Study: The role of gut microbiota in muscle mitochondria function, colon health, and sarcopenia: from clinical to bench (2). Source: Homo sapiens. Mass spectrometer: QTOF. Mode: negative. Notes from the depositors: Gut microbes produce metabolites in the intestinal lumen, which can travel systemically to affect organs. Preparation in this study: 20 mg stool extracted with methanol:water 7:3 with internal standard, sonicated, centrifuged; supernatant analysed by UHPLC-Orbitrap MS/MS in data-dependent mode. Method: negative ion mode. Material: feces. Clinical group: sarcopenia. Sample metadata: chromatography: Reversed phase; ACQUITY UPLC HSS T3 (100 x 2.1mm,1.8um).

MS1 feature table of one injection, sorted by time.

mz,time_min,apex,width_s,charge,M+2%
315.108,3.50,6.7e2,4,-,-
181.051,3.50,3.7e2,3,-,-
517.134,3.50,1.8e3,4,1,-
519.149,3.50,1.8e3,3,1,-
232.059,3.50,1.2e3,5,-,-
127.077,3.50,4.4e2,5,-,-
245.895,3.50,3.8e2,8,-,-
983.991,3.50,3.1e2,20,-,-
223.844,3.51,5.8e2,7,-,-
561.311,3.51,5.0e2,2,-,-
371.884,3.51,3.3e2,3,-,-
146.062,3.52,8.0e2,3,-,-
203.832,3.52,5.4e2,46,-,-
190.051,3.53,1.4e3,3,-,-
201.113,3.54,6.2e2,45,-,-
347.113,3.54,4.4e2,2,-,-
559.339,3.54,4.3e2,4,-,-
586.359,3.54,4.2e2,2,-,-
209.949,3.55,1.1e3,12,-,-
97.960,3.55,4.5e2,9,-,-
267.088,3.55,1.4e3,3,-,-
240.065,3.55,1.0e3,3,-,-
445.939,3.55,8.7e2,3,-,-
383.067,3.55,7.7e2,3,-,-
241.072,3.55,7.7e2,3,-,-
447.937,3.55,7.3e2,3,-,-
583.383,3.55,5.9e2,4,-,-
187.861,3.55,5.2e2,30,-,-
500.271,3.55,4.1e2,3,-,-
171.066,3.55,3.8e2,5,-,-
955.968,3.55,2.7e2,16,-,-
540.117,3.56,1.4e3,3,1,-
255.088,3.56,8.7e2,4,-,-
349.977,3.56,7.8e2,3,-,-
385.954,3.56,6.3e2,3,-,-
387.951,3.56,5.1e2,2,-,-
528.088,3.56,4.5e2,3,-,-
321.146,3.57,1.4e3,3,-,-
351.975,3.57,5.2e2,2,-,-
115.077,3.58,1.7e3,3,-,-
285.928,3.58,1.3e3,17,-,-
321.905,3.58,7.3e2,5,-,-
305.106,3.58,4.6e2,6,-,-
283.932,3.58,4.1e2,3,-,-
319.908,3.58,4.0e2,2,-,-
258.819,3.58,3.7e2,11,-,-
471.095,3.59,7.7e2,5,-,-
450.106,3.60,1.2e3,3,-,-
287.925,3.60,8.4e2,17,-,-
269.951,3.60,7.4e2,21,-,-
315.108,3.60,4.4e2,3,-,-
223.097,3.60,4.0e2,2,-,-
981.016,3.60,3.4e2,26,-,-
558.099,3.60,1.1e3,4,-,-
376.071,3.60,5.0e2,7,-,-
271.948,3.60,4.8e2,23,-,-
241.107,3.60,4.4e2,5,-,-
181.839,3.60,3.4e2,14,-,-
194.956,3.60,3.0e2,6,-,-
297.065,3.61,1.5e3,4,-,-
217.851,3.61,4.1e2,28,-,-
347.132,3.61,3.4e2,2,-,-
285.170,3.62,7.9e2,4,-,-
243.896,3.62,5.5e2,29,-,-
197.903,3.63,4.8e2,30,-,-
358.198,3.64,8.2e2,4,-,-
393.893,3.64,3.5e2,44,-,-
89.007,3.64,3.0e2,13,-,-
217.107,3.65,6.0e2,4,-,-
119.948,3.65,3.0e2,5,-,-
598.355,3.65,1.7e3,3,1,-
107.051,3.65,4.9e2,2,-,-
377.126,3.65,3.8e2,3,-,-
1036.992,3.65,2.8e2,9,-,-
146.024,3.66,5.2e2,3,-,-
323.902,3.66,4.9e2,18,-,-
327.894,3.67,1.7e3,3,-,-
384.140,3.67,1.6e3,3,1,-
333.134,3.67,1.3e3,3,-,-
136.077,3.67,9.5e2,4,-,-
419.112,3.67,8.4e2,3,-,-
303.134,3.67,6.6e2,3,-,-
210.041,3.67,5.8e2,3,-,-
396.129,3.67,5.3e2,2,-,-
329.891,3.67,5.0e2,3,-,-
394.113,3.67,3.7e2,3,-,-
385.908,3.67,3.5e2,2,-,-
307.929,3.67,2.9e2,2,-,-
367.175,3.68,1.5e3,3,1,-
131.071,3.68,1.3e3,4,-,-
277.155,3.68,8.7e2,3,-,-
499.254,3.68,6.7e2,3,-,-
610.319,3.68,4.7e2,2,-,-
562.250,3.69,4.4e2,2,-,-
113.061,3.69,4.0e2,3,-,-
594.144,3.69,3.2e2,2,-,-
99.082,3.70,7.3e2,13,-,-
406.197,3.70,3.8e2,3,-,-
171.066,3.70,3.1e2,6,-,-
227.128,3.70,7.2e2,3,-,-
